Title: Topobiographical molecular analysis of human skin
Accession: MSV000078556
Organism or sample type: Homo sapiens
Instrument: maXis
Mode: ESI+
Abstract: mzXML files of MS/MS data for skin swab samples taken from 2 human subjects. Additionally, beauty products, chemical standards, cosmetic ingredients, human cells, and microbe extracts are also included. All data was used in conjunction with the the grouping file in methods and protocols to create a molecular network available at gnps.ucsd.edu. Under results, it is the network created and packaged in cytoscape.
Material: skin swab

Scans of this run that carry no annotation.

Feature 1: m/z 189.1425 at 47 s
Ion m/z, Int.
111.078, 5
113.059, 6
118.945, 5
127.043, 5
128.952, 6
130.084, 5
132.102, 100
133.105, 8
143.117, 38
144.123, 9
146.092, 5
147.917, 7
149.967, 7
153.100, 6
165.008, 6
166.904, 6
167.974, 5
171.113, 6
181.945, 5
183.034, 5

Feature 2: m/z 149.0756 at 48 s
Ion m/z, Int.
97.994, 48
103.052, 45
105.033, 100
116.961, 52
123.083, 73
132.004, 45
135.030, 57
135.102, 45
144.996, 43
145.958, 55

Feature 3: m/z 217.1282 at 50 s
Ion m/z, Int.
105.029, 100
110.075, 74
116.031, 59
120.077, 51
131.972, 51
137.066, 59
143.047, 49
155.069, 95
160.066, 51
169.117, 62
177.042, 49
183.082, 49
183.103, 59
196.047, 62
197.013, 36
198.070, 62
201.121, 64
202.105, 67

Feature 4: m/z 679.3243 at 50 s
Ion m/z, Int.
128.042, 4
337.104, 50
338.108, 21
338.400, 3
339.108, 3
365.135, 100
366.139, 35
367.141, 7
453.871, 3
582.226, 3

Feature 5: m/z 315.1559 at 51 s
Ion m/z, Int.
105.032, 46
106.036, 12
110.980, 4
115.040, 4
133.103, 5
148.961, 5
149.059, 100
150.063, 14
151.068, 4
155.102, 4
171.119, 4
184.114, 4
185.083, 4
203.094, 4
210.103, 4
215.086, 4
232.115, 4
237.046, 4
241.103, 4
249.024, 4
276.089, 4
279.233, 4
280.204, 5
286.105, 4
298.137, 4
299.072, 4

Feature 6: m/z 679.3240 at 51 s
Ion m/z, Int.
150.062, 4
163.027, 3
191.948, 3
211.801, 4
229.120, 4
249.925, 4
289.099, 4
301.132, 4
337.106, 58
337.252, 3
338.107, 12
339.106, 5
364.091, 5
365.135, 100
366.140, 31
366.238, 3
367.140, 5
369.051, 4
372.067, 4
434.045, 3
450.172, 4
488.591, 3
497.597, 4
536.023, 4
562.487, 4
581.291, 3
637.587, 4
677.098, 5

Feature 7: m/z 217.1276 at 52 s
Ion m/z, Int.
102.000, 43
105.032, 100
111.045, 36
115.057, 45
116.072, 36
123.012, 36
136.076, 36
137.022, 53
160.993, 42
165.906, 62
174.131, 43
198.034, 45
201.115, 38
202.120, 51
206.082, 43
215.012, 36
215.139, 36

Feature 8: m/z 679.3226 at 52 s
Ion m/z, Int.
113.074, 4
150.062, 4
177.026, 4
181.030, 4
220.060, 4
261.099, 4
272.169, 4
278.025, 4
280.973, 4
282.021, 4
317.084, 4
337.105, 78
337.205, 4
338.111, 20
344.155, 3
361.029, 4
365.052, 4
365.136, 100
366.138, 29
367.142, 6
464.081, 4
488.064, 4
493.892, 4
506.413, 4
507.577, 3

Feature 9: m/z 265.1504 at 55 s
Ion m/z, Int.
95.085, 3
96.032, 4
103.058, 3
105.031, 3
115.869, 3
116.017, 11
117.055, 3
130.048, 3
144.011, 10
144.095, 3
145.012, 3
145.065, 12
147.046, 3
149.063, 3
149.138, 4
151.080, 3
162.022, 100
163.023, 17
164.019, 6
166.024, 3
179.047, 4
183.109, 4
185.019, 3
191.057, 3
205.079, 4
207.006, 3
207.146, 3
208.117, 3
210.055, 3
230.086, 9
248.094, 35
249.096, 7
250.092, 5
251.049, 3
263.113, 3
263.134, 4

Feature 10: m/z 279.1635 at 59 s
Ion m/z, Int.
91.055, 13
106.037, 7
107.048, 11
114.057, 16
116.070, 100
117.074, 15
119.045, 13
121.068, 7
125.107, 7
132.066, 7
136.075, 65
137.078, 20
146.061, 7
149.065, 8
150.025, 9
161.063, 11
162.025, 8
174.103, 16
183.144, 8
195.874, 7
202.997, 10
208.120, 9
209.077, 9
215.063, 8
218.089, 8
219.054, 16
227.130, 8
229.111, 10
231.072, 9
241.063, 8
247.161, 7
258.980, 8
262.105, 16
263.104, 10
277.054, 8
277.131, 10

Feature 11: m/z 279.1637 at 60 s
Ion m/z, Int.
91.053, 6
105.032, 8
107.053, 6
116.070, 98
118.075, 5
119.049, 15
120.056, 7
133.064, 7
136.075, 100
144.011, 7
145.068, 5
147.043, 19
147.120, 7
148.120, 5
149.025, 10
149.070, 7
151.158, 5
155.068, 6
155.112, 6
164.070, 7
172.075, 7
174.098, 9
175.074, 5
186.045, 6
205.113, 6
212.114, 5
215.022, 7
219.060, 6
231.029, 6
237.062, 8
246.062, 6
247.022, 6
259.118, 6
261.224, 6
262.076, 12
277.133, 11

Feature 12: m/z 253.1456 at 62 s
Ion m/z, Int.
103.056, 12
105.032, 9
110.071, 7
120.080, 43
122.085, 6
124.071, 7
145.101, 7
149.063, 11
149.128, 7
155.030, 8
157.074, 7
163.075, 23
164.076, 7
166.086, 100
167.055, 8
167.088, 16
185.010, 7
186.067, 8
190.980, 6
196.019, 6
197.053, 6
200.096, 9
203.023, 7
207.112, 30
208.114, 9
209.113, 6
213.919, 6
231.919, 7
234.116, 7
235.108, 18
236.102, 7
236.146, 7
237.217, 7
239.135, 6
249.059, 8
251.152, 7

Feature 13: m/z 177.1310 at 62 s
Ion m/z, Int.
95.085, 14
97.065, 41
99.045, 6
106.991, 5
107.992, 5
114.971, 9
118.062, 5
119.016, 5
123.081, 11
124.022, 6
124.044, 5
124.082, 9
127.056, 6
128.952, 7
131.053, 6
132.071, 7
135.949, 5
138.965, 5
141.090, 100
142.095, 22
146.966, 5
147.045, 6
152.066, 5
158.006, 11
158.961, 3
159.106, 7
159.975, 7
161.010, 5
161.058, 7

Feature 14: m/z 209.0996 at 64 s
Ion m/z, Int.
91.057, 11
97.990, 9
105.032, 20
109.072, 8
121.064, 8
141.089, 8
145.097, 10
148.835, 13
149.058, 100
149.097, 16
150.060, 16
151.055, 9
155.050, 8
159.101, 10
161.053, 9
166.960, 8
174.985, 10
175.110, 8
184.116, 9
188.082, 11
193.160, 9
195.090, 10
201.050, 9
204.976, 9

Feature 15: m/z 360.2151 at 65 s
Ion m/z, Int.
105.033, 40
106.034, 10
132.105, 6
141.106, 6
150.055, 5
154.970, 5
163.075, 100
164.080, 13
165.079, 5
173.099, 8
177.108, 6
188.101, 4
205.127, 4
213.160, 10
225.103, 3
239.113, 5
245.124, 5
272.100, 5
291.074, 5
323.177, 5
341.222, 5
343.154, 35
344.168, 4

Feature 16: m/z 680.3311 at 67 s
Ion m/z, Int.
139.035, 4
160.869, 4
163.078, 4
197.016, 4
261.102, 4
337.104, 68
338.107, 18
339.109, 4
340.109, 4
363.094, 4
365.137, 100
365.189, 3
366.138, 37
367.136, 9
383.143, 4
398.963, 4
443.163, 4
455.520, 4
473.157, 4
512.111, 4
526.071, 4
534.537, 5
575.552, 4
582.153, 4
680.337, 4

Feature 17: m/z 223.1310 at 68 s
Ion m/z, Int.
91.055, 6
93.072, 5
103.054, 33
105.033, 9
113.963, 5
118.064, 6
120.080, 100
121.085, 16
122.105, 6
131.047, 5
133.066, 5
136.075, 5
143.959, 5
149.059, 5
160.980, 5
161.091, 5
163.017, 7
165.126, 5
166.085, 96
167.087, 23
169.011, 5
177.102, 41
178.108, 8
181.079, 7
182.980, 5
183.063, 6
193.057, 7
197.025, 6
198.009, 5
202.952, 5
203.026, 6
205.099, 6
207.057, 5
207.094, 5
221.055, 6
221.076, 5

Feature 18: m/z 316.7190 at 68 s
Ion m/z, Int.
89.063, 3
105.033, 15
106.036, 6
149.059, 100
149.094, 4
150.062, 21
173.010, 3
231.060, 3
243.136, 4
250.114, 4
254.916, 3
275.092, 3
314.109, 3
314.878, 3
315.141, 3

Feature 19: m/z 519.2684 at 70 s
Ion m/z, Int.
115.052, 4
118.065, 13
132.082, 5
142.061, 4
143.073, 5
144.080, 18
146.060, 45
159.092, 6
170.059, 5
188.070, 88
189.073, 13
205.097, 100
206.098, 19
337.097, 5
338.103, 3
365.141, 4

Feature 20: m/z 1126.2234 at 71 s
Ion m/z, Int.
119.073, 5
132.078, 7
143.070, 4
144.045, 4
144.081, 11
145.075, 4
146.060, 26
147.069, 5
159.091, 11
159.837, 5
186.075, 4
187.896, 6
188.071, 90
189.074, 15
205.096, 100
206.099, 27
208.117, 4
247.946, 5
321.927, 4
524.977, 5
575.543, 4
579.667, 5
610.044, 5
613.712, 4
614.994, 4
632.127, 4
675.981, 4
678.977, 5
718.707, 4
770.963, 4
789.991, 7
902.671, 9
922.010, 32
922.993, 5
923.036, 13
924.013, 7

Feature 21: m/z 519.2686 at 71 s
Ion m/z, Int.
118.066, 12
130.065, 3
132.081, 4
143.072, 4
144.080, 10
146.060, 41
147.064, 8
159.092, 3
170.059, 4
188.070, 72
189.075, 9
205.097, 100
206.100, 18
337.103, 3

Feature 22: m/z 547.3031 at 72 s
Ion m/z, Int.
117.055, 3
118.065, 13
130.064, 5
132.079, 3
143.070, 4
144.081, 17
146.060, 46
147.063, 6
159.092, 6
163.077, 5
188.070, 66
189.074, 14
205.097, 100
206.100, 25
337.103, 11

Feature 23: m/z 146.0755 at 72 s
Ion m/z, Int.
89.042, 8
90.049, 6
91.055, 9
102.048, 7
103.050, 6
104.009, 5
113.059, 6
115.054, 18
116.048, 6
117.058, 50
117.986, 9
118.065, 100
119.068, 16
124.013, 7
127.051, 7
128.945, 5
132.025, 9
133.978, 8
138.977, 7
143.074, 6
144.080, 81

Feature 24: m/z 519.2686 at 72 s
Ion m/z, Int.
118.066, 4
132.081, 3
143.074, 4
144.080, 8
146.059, 30
147.062, 5
159.090, 5
170.060, 4
188.071, 81
189.073, 6
205.097, 100
206.101, 23

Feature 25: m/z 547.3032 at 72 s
Ion m/z, Int.
118.064, 7
132.079, 4
143.075, 4
144.081, 8
146.059, 33
147.064, 8
159.090, 4
163.075, 3
170.060, 3
188.070, 59
189.074, 10
205.097, 100
206.100, 17
207.105, 3
337.104, 11
338.111, 3

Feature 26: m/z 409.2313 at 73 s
Ion m/z, Int.
115.089, 4
117.068, 4
118.064, 14
119.066, 5
132.081, 9
133.085, 4
142.064, 3
143.070, 5
144.079, 19
145.083, 5
146.060, 45
155.062, 4
159.093, 3
160.076, 4
160.098, 3
169.037, 3
170.059, 9
171.061, 3
183.007, 4
188.071, 81
189.075, 12
205.097, 100
206.100, 12
207.107, 4
232.034, 3
247.101, 3
300.191, 3
358.837, 3

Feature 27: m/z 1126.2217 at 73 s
Ion m/z, Int.
118.067, 5
144.078, 5
146.058, 18
147.062, 5
159.091, 11
188.070, 100
189.073, 12
190.072, 7
205.097, 73
206.098, 19
207.105, 4
209.070, 5
288.893, 4
334.040, 6
376.016, 5
422.480, 5
433.948, 4
477.010, 5
522.089, 6
528.916, 4
535.038, 4
610.157, 4
677.980, 4
722.139, 4
776.184, 6
790.001, 6
790.952, 4
791.013, 5
805.153, 4
814.182, 4
872.834, 5
891.126, 5
922.009, 51
922.630, 5
923.007, 13

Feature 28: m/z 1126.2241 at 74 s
Ion m/z, Int.
117.072, 9
118.066, 8
121.984, 9
146.061, 7
159.093, 8
170.054, 7
186.064, 10
188.071, 100
189.076, 9
205.098, 95
206.095, 29
300.025, 8
330.969, 6
339.102, 8
386.134, 6
397.113, 6
409.162, 9
460.528, 8
486.010, 7
541.005, 6
565.948, 6
610.078, 6
621.628, 6
667.833, 7
677.976, 13
726.682, 8
760.560, 7
789.988, 9
791.003, 4
900.808, 6
922.004, 39
923.006, 21
923.095, 6

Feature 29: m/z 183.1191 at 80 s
Ion m/z, Int.
89.097, 32
95.048, 33
96.047, 30
97.967, 100
101.060, 32
111.077, 40
113.099, 38
116.972, 35
119.955, 32
121.062, 75
123.045, 32
124.044, 35
125.061, 29
127.048, 41
127.076, 36
133.067, 30
138.090, 35
139.050, 38
140.985, 40
141.957, 78
149.061, 41
151.114, 33
151.963, 43
155.070, 36
159.977, 21
160.972, 32
161.071, 46
162.910, 44
163.078, 33
164.075, 33
165.087, 49
172.072, 48
181.075, 36

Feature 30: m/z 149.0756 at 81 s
Ion m/z, Int.
105.033, 100
106.035, 10
109.038, 16
109.098, 12
118.046, 18
123.085, 12
125.018, 13
135.044, 12
139.054, 22
147.096, 12

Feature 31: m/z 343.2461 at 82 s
Ion m/z, Int.
100.033, 4
105.033, 33
106.035, 4
111.009, 3
136.078, 3
140.010, 4
163.075, 52
164.078, 22
165.085, 3
178.992, 3
183.044, 3
183.099, 100
184.100, 6
229.114, 3
231.132, 4
271.035, 3
277.071, 3
293.017, 4
298.055, 3
307.102, 3
313.092, 4
314.162, 3
341.165, 3

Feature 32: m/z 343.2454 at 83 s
Ion m/z, Int.
105.033, 24
106.036, 4
163.076, 37
164.077, 10
181.082, 5
183.065, 3
183.099, 100
184.104, 14

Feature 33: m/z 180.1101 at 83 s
Ion m/z, Int.
96.993, 16
97.966, 21
105.036, 24
109.044, 19
119.040, 23
127.005, 15
127.050, 23
129.020, 17
130.022, 18
138.024, 16
139.009, 19
140.050, 18
141.957, 46
143.107, 100
144.110, 26
155.037, 16
157.096, 22
160.063, 20
161.010, 16
162.082, 19
163.045, 17
163.946, 20
165.090, 20
165.120, 20
166.057, 19
169.992, 22
170.062, 21
171.084, 79
171.160, 17
171.192, 23
173.044, 16

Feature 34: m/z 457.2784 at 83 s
Ion m/z, Int.
115.091, 4
123.045, 8
131.042, 4
134.008, 4
142.095, 6
163.076, 5
167.045, 5
175.013, 6
180.057, 4
183.112, 12
184.103, 4
191.071, 5
193.077, 5
213.149, 4
222.978, 4
228.849, 4
229.118, 100
229.156, 4
230.118, 10
231.123, 3
232.103, 4
287.125, 4
298.130, 4
300.132, 4
325.097, 22
326.101, 10
327.098, 4
335.123, 4
356.123, 5
373.118, 5
382.069, 4
424.136, 5
437.158, 11

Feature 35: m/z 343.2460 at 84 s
Ion m/z, Int.
105.033, 12
163.076, 34
164.077, 4
183.099, 100
184.102, 10

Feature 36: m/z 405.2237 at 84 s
Ion m/z, Int.
98.992, 6
118.090, 7
123.014, 7
127.004, 7
129.027, 9
137.996, 6
141.023, 19
143.106, 8
145.020, 7
147.033, 6
155.040, 13
173.052, 16
174.049, 6
180.084, 6
181.055, 10
183.111, 8
199.063, 16
200.115, 8
217.078, 9
227.057, 7
229.114, 7
239.082, 9
245.069, 100
245.251, 7
247.145, 7
251.045, 6
258.139, 8
263.079, 28
264.082, 6
266.183, 7
341.166, 9
342.166, 7
359.168, 35
371.097, 7
371.691, 7
384.097, 6

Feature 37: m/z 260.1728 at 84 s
Ion m/z, Int.
86.093, 11
105.036, 10
107.084, 12
111.017, 10
125.096, 10
130.049, 11
132.101, 33
143.106, 49
144.063, 15
147.028, 11
151.067, 10
153.075, 13
169.050, 14
169.083, 11
170.117, 10
171.082, 33
180.009, 19
180.090, 100
181.100, 12
182.080, 12
184.981, 10
187.009, 11
195.029, 11
196.016, 11
198.011, 10
198.108, 17
199.065, 22
200.042, 11
217.033, 10
217.073, 22
235.087, 11
242.026, 11
243.029, 21
244.114, 16
258.089, 11
258.239, 15

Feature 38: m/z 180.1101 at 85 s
Ion m/z, Int.
95.085, 12
97.964, 13
105.070, 13
109.040, 16
113.970, 18
127.009, 12
129.022, 13
138.088, 10
139.002, 14
139.960, 15
141.958, 12
143.106, 49
146.042, 17
151.070, 16
153.065, 12
160.967, 12
165.091, 12
168.087, 14
170.065, 15
171.085, 100
172.088, 16

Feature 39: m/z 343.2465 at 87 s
Ion m/z, Int.
105.033, 21
106.037, 8
153.120, 3
163.076, 75
164.078, 14
165.088, 3
183.099, 100
184.101, 8
185.099, 3
190.053, 3
203.088, 4
261.070, 3
280.131, 3
309.151, 3
323.142, 3
327.110, 3

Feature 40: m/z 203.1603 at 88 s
Ion m/z, Int.
95.084, 30
97.972, 37
98.096, 34
100.071, 37
105.936, 31
111.047, 34
112.079, 37
113.057, 30
114.971, 37
116.963, 63
123.078, 34
123.116, 33
125.091, 31
129.042, 39
137.129, 33
140.109, 39
141.101, 43
143.068, 34
143.995, 31
145.019, 33
145.934, 34
155.134, 33
156.076, 34
158.007, 33
159.087, 40
159.968, 33
169.086, 76
171.090, 33
172.091, 31
179.066, 33
183.098, 36
184.108, 34
185.077, 58
188.072, 100
189.040, 31
189.073, 34
